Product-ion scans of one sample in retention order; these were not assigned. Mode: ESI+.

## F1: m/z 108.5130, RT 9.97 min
Peak m/z  I
78.8846  84
78.9973  53
79.0159  261
87.0026  275
88.0025  67
88.0218  165
89.9597  98
90.9485  58
96.0074  201
97.0092  114
97.0267  172
98.0125  999
99.0091  85
100.0126  169
100.0292  233
100.9580  55
105.0145  106
106.0135  67

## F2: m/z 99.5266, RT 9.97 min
Peak m/z  I
79.0185  205
87.0006  217
88.0032  530
88.0206  892
88.9992  328
89.0251  162
97.0097  999
97.0270  938
98.0068  77

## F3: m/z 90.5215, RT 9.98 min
Peak m/z  I
79.0192  437
79.5179  55
88.0222  999
88.5234  102
88.9985  51

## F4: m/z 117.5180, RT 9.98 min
Peak m/z  I
74.9328  490
100.0221  999
107.9534  882
113.9638  676
114.9527  597

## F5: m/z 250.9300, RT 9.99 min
Peak m/z  I
115.9594  86
156.8887  114
158.9259  373
158.9561  97
170.9249  191
176.9379  384
186.9221  259
191.9505  80
194.9452  173
198.9326  75
199.8971  99
204.9264  91
206.9447  95
209.9492  71
210.9243  59
214.9171  994
215.9712  43
216.2361  74
220.8910  125
222.9429  344
224.9534  152
227.9635  80
232.8896  108
232.9270  999
232.9614  51
233.9298  117
239.9336  178
244.9305  70
248.1218  108

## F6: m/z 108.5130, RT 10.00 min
Peak m/z  I
77.9952  217
78.0210  215
87.0026  999
88.0230  282
89.9617  344
90.9455  379
90.9734  138
96.0071  863
98.0122  490
99.0027  211

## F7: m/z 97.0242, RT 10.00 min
Peak m/z  I
78.0004  338
78.9957  296
81.9350  130
86.0340  240
87.0027  999
88.0213  500
89.0006  345

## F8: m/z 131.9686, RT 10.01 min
Peak m/z  I
113.9625  999
114.9642  46

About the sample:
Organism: Homo sapiens
Acquired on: maXis
Clinical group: healthy
Extract: ethanol-water 1:1
Method: C18 reverse phase, ESI positive, maXis
Material: facial skin swab
Project: Shiseido skin samples
